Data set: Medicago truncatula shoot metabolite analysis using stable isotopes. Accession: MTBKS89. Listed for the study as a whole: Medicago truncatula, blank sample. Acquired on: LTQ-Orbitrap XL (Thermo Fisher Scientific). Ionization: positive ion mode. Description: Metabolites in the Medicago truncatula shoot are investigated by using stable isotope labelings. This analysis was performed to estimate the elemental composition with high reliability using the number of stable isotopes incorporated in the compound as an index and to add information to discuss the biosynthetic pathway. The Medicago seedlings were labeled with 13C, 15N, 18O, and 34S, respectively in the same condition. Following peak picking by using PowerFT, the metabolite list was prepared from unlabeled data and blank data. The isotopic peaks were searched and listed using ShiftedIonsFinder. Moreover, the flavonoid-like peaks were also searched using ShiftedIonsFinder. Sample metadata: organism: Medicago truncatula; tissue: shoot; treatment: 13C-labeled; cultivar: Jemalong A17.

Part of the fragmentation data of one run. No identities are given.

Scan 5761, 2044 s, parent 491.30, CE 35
[237.97 96]|[240.07 12]|[256.04 94]|[280.15 12]|[289.05 16]|[303.24 14]|[324.56 52]|[329.26 14]|[330.18 36]|[334.85 19]|[348.32 21]|[366.10 100]|[383.82 74]|[394.18 15]|[403.31 19]|[405.71 20]|[445.33 24]|[446.33 19]|[450.16 13]|[466.66 14]|[473.57 51]|[481.11 41]

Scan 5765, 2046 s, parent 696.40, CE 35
[395.26 3]|[411.37 3]|[413.43 3]|[421.38 5]|[439.37 12]|[457.18 100]|[485.10 4]|[503.09 8]|[597.47 5]|[598.55 2]|[615.07 14]|[632.32 2]|[633.23 4]|[661.34 2]

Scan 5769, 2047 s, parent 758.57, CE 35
[363.28 32]|[453.25 12]|[457.59 12]|[458.33 19]|[486.49 13]|[502.43 26]|[503.51 14]|[545.39 13]|[575.20 24]|[599.55 33]|[657.37 17]|[670.74 15]|[697.50 16]|[704.26 11]|[711.40 14]|[712.39 17]|[714.47 14]|[717.18 100]|[718.06 13]|[734.74 68]|[739.45 19]|[740.38 17]

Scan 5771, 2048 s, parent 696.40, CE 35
[393.40 3]|[395.35 4]|[411.38 3]|[413.35 4]|[421.42 4]|[439.19 14]|[456.68 10]|[457.32 100]|[485.18 6]|[503.07 13]|[597.10 3]|[598.59 2]|[615.05 16]|[632.96 6]|[642.99 5]|[661.06 3]

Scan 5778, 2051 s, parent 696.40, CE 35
[377.47 3]|[395.52 3]|[411.22 2]|[413.30 4]|[421.32 5]|[439.18 9]|[457.25 100]|[485.03 3]|[503.06 9]|[597.66 5]|[615.15 12]|[632.84 6]|[661.00 4]|[678.80 3]

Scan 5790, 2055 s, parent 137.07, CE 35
[81.06 3]|[89.99 100]|[90.98 3]|[95.03 7]|[109.04 3]|[118.94 4]|[119.95 6]

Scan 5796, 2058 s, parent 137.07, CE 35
[80.98 3]|[90.01 100]|[91.03 3]|[95.03 7]|[109.09 2]|[118.92 5]|[120.03 7]

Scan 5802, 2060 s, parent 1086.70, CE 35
[357.37 38]|[384.26 42]|[428.54 100]|[439.42 65]|[611.44 100]|[765.48 43]|[770.83 78]|[776.70 67]|[824.12 16]|[834.14 83]|[962.30 27]|[974.05 40]|[1009.76 17]|[1013.69 43]|[1015.58 49]|[1039.70 70]|[1043.88 34]

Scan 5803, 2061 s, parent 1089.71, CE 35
[383.01 10]|[454.86 18]|[520.43 14]|[568.12 20]|[597.11 10]|[754.89 25]|[769.69 17]|[806.31 24]|[836.11 11]|[852.70 24]|[873.39 17]|[876.33 33]|[877.18 14]|[922.48 36]|[986.20 32]|[1004.34 31]|[1013.57 100]|[1043.61 13]|[1045.76 30]|[1047.21 68]|[1067.75 32]|[1071.60 11]

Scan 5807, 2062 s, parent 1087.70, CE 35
[520.32 25]|[611.03 21]|[612.31 48]|[669.32 61]|[741.04 23]|[771.71 50]|[814.92 76]|[823.39 24]|[833.27 18]|[849.43 15]|[883.74 86]|[903.66 35]|[944.53 27]|[951.93 28]|[980.48 23]|[1010.31 89]|[1013.48 100]|[1023.49 44]|[1027.90 64]|[1045.22 17]|[1069.25 20]|[1071.52 24]

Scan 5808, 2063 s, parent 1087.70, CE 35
[456.30 100]|[596.19 45]|[608.62 17]|[619.83 33]|[676.28 32]|[709.73 15]|[719.46 35]|[725.55 50]|[729.34 44]|[750.36 34]|[780.39 38]|[848.81 50]|[929.65 23]|[937.05 85]|[942.59 15]|[1011.69 18]|[1013.45 45]|[1041.83 76]|[1043.61 43]|[1053.06 55]|[1055.16 35]|[1070.65 48]

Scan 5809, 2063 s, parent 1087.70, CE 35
[440.46 27]|[517.23 12]|[627.31 48]|[660.20 100]|[689.94 27]|[704.56 21]|[739.43 52]|[748.34 28]|[759.82 28]|[779.76 20]|[781.50 17]|[935.81 29]|[944.74 14]|[976.43 31]|[1000.38 15]|[1002.59 23]|[1010.92 27]|[1029.49 22]|[1040.85 16]|[1043.34 25]|[1051.40 45]|[1070.09 30]

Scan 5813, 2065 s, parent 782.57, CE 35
[313.25 9]|[457.47 9]|[469.77 10]|[479.40 15]|[502.33 18]|[517.01 7]|[520.44 7]|[526.30 11]|[589.77 12]|[598.47 13]|[599.61 16]|[661.49 8]|[682.80 8]|[696.90 8]|[703.57 12]|[718.74 7]|[722.40 100]|[723.45 92]|[728.90 15]|[735.92 7]|[751.13 10]|[764.59 15]

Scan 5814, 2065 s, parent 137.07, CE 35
[80.99 4]|[89.98 100]|[91.03 4]|[95.05 7]|[109.05 3]|[118.97 4]|[120.02 6]

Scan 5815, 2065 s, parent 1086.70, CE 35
[608.24 11]|[668.81 22]|[738.52 45]|[804.04 12]|[848.58 27]|[851.02 15]|[871.39 32]|[936.44 47]|[937.43 25]|[952.09 46]|[985.54 18]|[1001.14 15]|[1013.70 29]|[1025.06 14]|[1043.69 59]|[1052.82 85]|[1070.59 100]

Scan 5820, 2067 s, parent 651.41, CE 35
[184.06 13]|[394.78 11]|[425.61 9]|[453.18 24]|[471.32 77]|[472.53 8]|[525.01 15]|[553.20 8]|[554.09 8]|[557.47 10]|[587.05 13]|[589.42 100]|[590.53 85]|[591.62 21]|[605.11 36]|[607.16 9]|[618.48 25]|[619.41 22]|[620.44 14]|[622.48 21]|[623.48 25]|[633.46 51]

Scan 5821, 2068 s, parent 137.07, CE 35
[81.00 3]|[89.95 100]|[91.00 3]|[94.97 7]|[109.06 4]|[118.90 4]|[119.95 6]

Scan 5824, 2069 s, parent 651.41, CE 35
[184.06 33]|[340.29 12]|[418.46 22]|[425.45 11]|[453.31 41]|[467.55 11]|[471.32 100]|[489.22 25]|[494.41 13]|[553.60 14]|[556.20 12]|[577.42 11]|[588.52 36]|[589.48 72]|[590.41 67]|[591.61 11]|[592.79 14]|[604.93 20]|[622.53 42]|[623.54 44]|[632.57 29]|[633.53 47]

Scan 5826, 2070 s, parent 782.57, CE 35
[354.56 17]|[458.13 8]|[464.43 7]|[502.32 26]|[508.24 11]|[520.33 15]|[594.24 7]|[598.36 17]|[599.72 23]|[617.53 8]|[641.32 11]|[650.15 8]|[697.05 13]|[697.71 7]|[719.67 9]|[722.35 90]|[723.52 100]|[729.37 12]|[736.85 13]|[738.14 7]|[763.57 7]|[764.64 9]

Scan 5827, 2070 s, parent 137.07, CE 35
[81.13 4]|[90.00 100]|[91.07 3]|[94.96 7]|[109.05 3]|[118.92 4]|[120.03 6]

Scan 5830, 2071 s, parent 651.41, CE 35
[184.12 8]|[435.28 11]|[453.09 21]|[471.17 100]|[485.87 8]|[489.05 9]|[498.70 11]|[515.50 9]|[558.71 11]|[562.24 15]|[563.46 9]|[589.34 99]|[590.55 67]|[591.58 21]|[593.20 13]|[605.06 11]|[605.72 8]|[618.45 17]|[619.21 18]|[622.63 25]|[632.29 15]|[633.48 15]

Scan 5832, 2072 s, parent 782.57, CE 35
[426.34 8]|[467.38 7]|[502.43 28]|[520.05 18]|[543.26 16]|[569.62 8]|[598.53 15]|[599.50 19]|[623.55 10]|[626.08 9]|[646.69 9]|[679.26 7]|[694.09 14]|[695.71 7]|[719.84 9]|[721.37 12]|[722.54 100]|[723.56 91]|[736.67 9]|[737.49 35]|[747.22 35]|[764.18 25]

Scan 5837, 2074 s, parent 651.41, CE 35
[184.17 28]|[330.24 25]|[453.27 9]|[470.42 16]|[471.37 90]|[489.38 10]|[493.09 13]|[550.40 13]|[553.64 17]|[565.72 11]|[584.90 11]|[588.16 15]|[589.48 100]|[590.48 88]|[591.64 20]|[605.44 12]|[618.65 29]|[619.48 26]|[622.57 43]|[623.29 20]|[633.46 17]|[642.37 11]

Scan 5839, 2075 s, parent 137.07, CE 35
[81.05 3]|[89.96 100]|[90.97 3]|[95.02 6]|[109.15 4]|[118.97 5]|[119.99 6]

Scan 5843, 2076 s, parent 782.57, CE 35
[385.45 4]|[412.96 9]|[462.58 5]|[502.49 20]|[503.84 9]|[509.95 4]|[520.65 8]|[576.59 4]|[588.61 8]|[598.61 5]|[599.58 15]|[604.78 4]|[615.65 11]|[634.36 10]|[661.58 7]|[711.49 11]|[722.36 39]|[723.40 100]|[736.81 9]|[737.63 5]|[764.24 18]|[765.69 7]

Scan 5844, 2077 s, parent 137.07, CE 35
[81.04 4]|[89.98 100]|[91.05 3]|[95.02 7]|[109.07 3]|[118.93 5]|[119.98 6]

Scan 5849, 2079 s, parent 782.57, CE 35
[470.31 7]|[482.57 7]|[520.54 35]|[571.32 7]|[572.31 15]|[592.37 7]|[599.23 35]|[607.73 6]|[615.57 21]|[617.38 6]|[638.34 11]|[659.51 9]|[666.45 8]|[704.81 8]|[707.11 10]|[721.92 39]|[722.76 100]|[723.56 76]|[738.28 9]|[740.87 7]|[746.20 7]|[764.54 10]

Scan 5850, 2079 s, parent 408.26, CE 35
[123.03 24]|[139.13 21]|[141.03 19]|[157.01 16]|[169.05 20]|[278.26 12]|[305.42 10]|[322.98 9]|[328.98 9]|[334.21 16]|[337.38 11]|[338.12 9]|[344.72 59]|[345.45 23]|[348.19 12]|[362.40 10]|[363.09 40]|[372.32 11]|[390.32 100]|[391.40 18]|[399.06 13]|[408.32 10]

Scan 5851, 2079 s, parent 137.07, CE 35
[81.02 4]|[89.99 100]|[91.00 3]|[94.99 6]|[109.13 2]|[118.92 4]|[120.01 6]

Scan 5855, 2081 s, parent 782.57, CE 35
[439.35 6]|[502.24 35]|[502.95 5]|[520.37 21]|[525.74 7]|[540.24 7]|[588.60 6]|[598.39 9]|[599.43 17]|[603.40 9]|[638.83 10]|[641.40 11]|[670.66 8]|[684.75 6]|[696.17 13]|[708.85 5]|[722.23 93]|[723.37 100]|[737.25 13]|[746.10 9]|[763.52 15]|[764.39 19]
